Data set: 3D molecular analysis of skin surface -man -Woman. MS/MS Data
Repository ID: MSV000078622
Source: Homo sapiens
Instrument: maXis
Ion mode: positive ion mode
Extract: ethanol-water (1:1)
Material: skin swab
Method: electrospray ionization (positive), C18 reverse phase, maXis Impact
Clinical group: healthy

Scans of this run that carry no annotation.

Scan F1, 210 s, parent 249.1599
99.080	62
109.066	537
112.991	699
121.070	637
121.146	225
135.078	600
160.090	737
160.137	587
174.143	550
176.785	275
193.087	475
195.108	437
202.079	512
204.079	425
205.124	525
208.090	850
229.029	412
229.056	300
233.152	537
233.903	500
247.080	550
247.102	574
247.127	999

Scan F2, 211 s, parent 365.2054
117.072	546
120.833	534
166.059	500
199.932	500
203.099	767
205.158	488
233.068	802
241.083	511
250.130	500
263.162	628
265.132	534
265.252	697
267.161	546
276.072	697
276.158	546
279.013	546
303.120	999
318.103	523
320.891	569
321.138	569
329.085	883
332.230	628
346.227	488
347.158	488
363.107	569
363.137	918
363.183	918
363.236	790

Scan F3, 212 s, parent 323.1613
102.052	754
116.024	841
135.119	771
141.892	754
155.051	999
194.896	754
195.066	526
206.056	771
223.125	666
232.111	614
233.073	684
237.735	771
245.116	736
246.226	789
247.177	649
255.083	982
263.905	631
264.121	544
285.279	684
287.004	579
287.169	877
303.117	789
303.980	701
305.171	894
307.156	596
307.198	771
321.160	771
321.243	666

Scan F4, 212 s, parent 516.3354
129.102	348
131.083	209
182.060	182
199.128	205
200.129	197
211.173	237
215.142	182
221.138	197
243.149	201
265.144	190
285.119	178
287.105	217
287.189	205
292.080	178
369.180	190
369.224	190
370.217	190
381.125	261
382.000	178
382.284	257
401.197	205
468.228	245
488.233	304
513.270	217
513.703	604
513.899	999
513.949	288
514.102	205

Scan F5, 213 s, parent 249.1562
117.072	617
129.065	735
132.060	426
136.074	382
158.962	999
163.115	573
173.092	632
175.053	823
184.158	852
194.136	514
202.099	881
204.141	676
206.088	558
207.075	382
230.117	235
247.076	632
247.127	323

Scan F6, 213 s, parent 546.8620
115.957	474
182.092	515
188.105	494
189.133	494
221.142	575
232.138	484
248.141	404
251.072	504
251.933	434
253.053	484
254.146	414
265.174	565
280.860	414
325.165	494
331.150	444
353.220	404
433.201	454
440.292	464
458.108	414
463.135	494
497.161	605
511.286	444
511.520	494
516.316	434
518.851	555
544.228	444
545.162	999
545.264	777

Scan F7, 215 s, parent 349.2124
94.033	467
115.050	571
123.042	467
127.074	532
132.094	441
137.058	545
156.181	506
158.091	428
172.148	545
212.143	415
221.075	467
221.117	480
225.103	623
237.107	584
265.187	817
280.070	519
283.009	558
291.159	623
293.135	441
296.237	610
304.077	259
305.084	350
311.159	519
333.217	623
340.041	558
346.994	558
347.142	480
347.177	999

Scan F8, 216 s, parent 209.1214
104.060	999
107.086	874
123.048	820
128.984	731
152.042	642
152.116	785
166.061	981
169.065	321
172.059	981
177.061	963
178.974	660
189.958	803
206.071	874
207.072	571

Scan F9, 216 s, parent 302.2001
95.051	781
120.084	654
143.111	781
147.042	781
152.062	599
156.957	708
163.978	690
167.084	890
177.123	836
179.068	708
179.107	654
187.075	836
200.202	618
209.061	672
211.063	708
213.091	999
228.096	926
249.227	599
258.206	690
259.192	890
265.141	926
269.168	708
276.273	472
279.055	726
282.162	618
285.287	745
286.168	926
300.151	690

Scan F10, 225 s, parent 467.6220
151.070	331
218.103	324
221.141	324
237.156	337
243.154	756
245.157	371
249.793	459
281.134	324
296.059	337
303.085	337
323.188	391
326.103	331
357.211	365
369.077	331
379.685	331
393.047	385
397.248	351
400.292	337
400.703	365
402.705	344
416.122	324
421.183	337
429.308	337
462.265	412
464.365	479
465.060	365
465.246	999
465.279	756

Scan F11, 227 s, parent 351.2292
112.111	262
125.097	235
127.078	431
147.032	289
161.139	289
165.099	344
189.130	311
191.147	284
195.077	246
197.131	273
200.056	273
207.075	300
207.098	289
207.126	246
223.982	257
236.057	339
239.090	317
270.158	306
277.147	257
285.102	251
293.132	268
303.110	235
305.143	328
308.902	295
309.067	300
314.182	257
349.169	813
349.200	999

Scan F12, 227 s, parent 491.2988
89.881	374
177.113	731
179.078	447
183.160	382
206.783	414
227.144	382
232.129	877
266.173	439
276.158	374
280.154	487
298.172	577
301.839	463
309.193	390
320.186	861
354.096	479
369.104	406
410.123	422
430.753	455
456.189	430
471.308	495
476.954	382
483.916	471
484.315	398
484.774	406
487.003	520
489.260	999
489.315	682
489.587	487

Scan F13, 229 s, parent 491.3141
117.091	241
133.088	812
177.115	999
183.133	252
191.141	252
192.095	263
199.125	511
209.078	247
212.131	241
221.064	241
221.137	982
234.150	285
248.797	362
262.114	252
265.161	263
277.144	241
289.165	351
293.043	313
294.175	241
312.034	269
315.199	241
321.244	263
397.248	461
422.258	274
477.285	324
483.964	362
489.166	247
489.243	648

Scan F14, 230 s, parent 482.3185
123.093	547
144.074	594
150.064	415
164.049	405
222.148	424
237.125	396
265.161	490
267.160	424
271.154	405
276.052	452
283.099	528
326.078	500
335.182	405
367.248	547
371.144	443
389.233	490
392.105	405
396.344	405
405.209	528
409.140	613
421.796	415
432.928	415
441.152	999
443.233	500
461.265	405
479.292	405
480.266	698
480.320	452

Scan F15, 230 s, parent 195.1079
107.092	575
109.103	812
113.939	592
123.104	592
124.152	830
133.096	660
137.060	220
151.082	965
151.109	779
154.975	897
158.114	660
159.116	745
160.052	931
161.058	626
162.062	830
163.039	796
164.054	305
165.057	677
167.122	864
171.040	830
172.974	677
173.134	999
175.143	609
176.000	914
193.086	474
193.123	694
193.155	626

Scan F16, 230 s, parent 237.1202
96.882	982
109.066	999
144.141	390
152.091	949
161.068	474
163.975	880
164.983	491
173.094	627
177.008	898
177.084	576
193.072	627
195.096	880
198.009	288
201.099	457
207.075	915
211.147	644
229.212	745

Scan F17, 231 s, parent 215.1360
96.049	166
123.082	687
133.098	340
139.113	347
146.104	55
148.889	409
148.983	423
149.095	180
151.016	389
151.078	347
169.088	208
169.120	333
174.990	326
197.115	999
213.152	160

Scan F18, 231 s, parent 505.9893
102.080	306
124.084	423
133.087	619
168.106	276
177.109	313
181.049	276
199.123	999
210.113	362
221.140	913
232.117	276
233.152	368
243.151	362
246.142	276
265.171	325
277.200	276
293.170	288
309.185	288
320.189	276
371.240	300
381.673	349
389.186	276
414.884	288
424.153	355
431.116	276
433.098	300
461.141	417
493.135	282
504.226	325

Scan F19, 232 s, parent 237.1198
84.890	854
128.000	644
128.941	618
129.131	736
134.862	762
136.085	591
146.969	565
153.888	526
174.787	565
177.012	684
189.048	618
191.106	591
193.020	999
193.086	552
195.052	565
195.108	539
218.918	644
219.018	631
219.127	631
219.218	513
221.025	513
221.126	526
222.026	736
229.074	565
229.999	591
235.124	460
235.165	684
235.226	670

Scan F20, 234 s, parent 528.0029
133.087	602
153.055	614
177.124	963
181.052	638
181.071	590
200.135	626
206.972	590
231.096	542
238.144	506
244.157	662
249.174	590
253.148	542
281.067	506
285.139	482
300.117	494
307.236	578
333.101	602
341.905	722
356.115	494
397.256	771
398.133	542
438.124	554
450.215	494
469.651	494
474.212	506
493.264	494
523.381	999
526.305	506

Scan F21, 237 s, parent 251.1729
99.872	303
105.932	90
108.042	270
115.008	344
176.060	467
184.063	418
187.007	516
192.998	393
200.198	41
207.112	270
210.179	229
232.071	328
233.042	262
233.064	156
233.115	426
233.140	270
234.153	336
249.147	999
249.186	164

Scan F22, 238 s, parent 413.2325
107.047	575
161.098	590
182.098	711
202.059	439
206.071	772
214.063	575
291.298	999
295.826	590
311.226	681
313.191	424
323.159	590
335.189	696
342.225	454
348.085	818
351.002	454
352.155	469
355.723	938
361.239	711
375.192	681
375.246	545
379.200	394
386.067	530
395.157	681
396.222	969
398.260	500
408.717	651
411.171	863
411.204	742

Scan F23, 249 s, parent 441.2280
123.995	602
126.098	547
138.066	520
160.851	766
163.067	506
181.094	657
187.072	657
190.966	506
209.081	588
215.171	575
235.119	684
254.140	575
275.146	520
281.180	588
305.717	547
319.079	670
339.190	712
370.094	534
379.037	602
391.246	561
405.112	712
408.114	643
410.111	739
415.655	999
439.107	561
439.243	670
439.341	588
439.687	698

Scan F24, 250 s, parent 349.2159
121.102	730
125.097	850
138.068	701
162.077	686
169.127	745
221.111	790
226.122	701
240.150	238
270.119	715
271.137	760
272.062	715
277.094	373
289.179	373
293.169	432
293.211	477
295.077	850
295.234	358
305.849	760
307.152	417
308.088	805
308.262	477
315.202	462
316.058	760
333.212	939
337.097	879
347.146	432
347.177	999
347.220	626

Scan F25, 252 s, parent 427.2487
114.072	716
131.101	910
147.049	686
147.085	746
167.073	731
182.052	671
187.045	611
188.026	910
194.061	596
195.063	775
201.003	582
203.141	984
206.145	611
209.150	641
219.215	716
239.133	626
245.134	731
249.101	686
258.946	746
273.110	865
318.084	760
329.966	686
358.796	656
369.344	671
374.236	656
389.244	671
425.214	626
425.246	999

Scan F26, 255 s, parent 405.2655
97.103	129
135.087	106
137.062	98
143.106	98
149.027	104
167.071	104
187.113	131
205.756	96
209.133	102
211.129	90
213.071	112
217.143	352
218.150	191
229.141	219
245.135	306
247.128	96
263.158	92
275.203	90
304.827	98
319.196	117
367.217	96
369.229	377
387.186	110
387.238	999
388.239	512
389.255	110
390.250	94
403.200	94

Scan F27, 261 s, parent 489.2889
95.051	618
99.046	707
124.990	528
126.098	460
163.115	573
203.071	550
222.050	471
227.122	763
233.176	494
243.036	561
245.140	550
246.138	550
261.106	528
263.097	606
265.164	460
277.134	618
301.168	460
305.147	449
329.273	528
369.142	460
382.673	505
413.305	505
415.239	932
416.243	517
471.260	808
472.264	999
472.830	517
473.272	561

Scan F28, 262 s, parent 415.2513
95.026	463
107.055	407
127.077	453
133.041	435
133.061	379
143.103	425
145.067	425
181.053	583
199.100	425
217.158	592
219.080	527
227.134	758
239.121	388
253.091	518
263.010	398
263.088	370
284.028	481
343.186	416
364.161	564
364.230	509
367.706	398
379.204	444
380.127	444
382.206	416
382.268	573
397.222	999
400.161	601
413.271	657

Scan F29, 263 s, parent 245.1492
141.023	785
142.963	528
164.090	86
170.117	728
188.130	414
206.096	870
209.055	456
226.934	999
239.013	456
243.055	585

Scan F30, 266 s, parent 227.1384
109.103	856
113.960	553
128.950	517
135.110	678
165.129	838
171.103	892
173.144	571
181.121	589
186.955	713
201.014	660
201.059	517
205.092	642
209.090	767
209.116	856
211.132	999
225.061	660
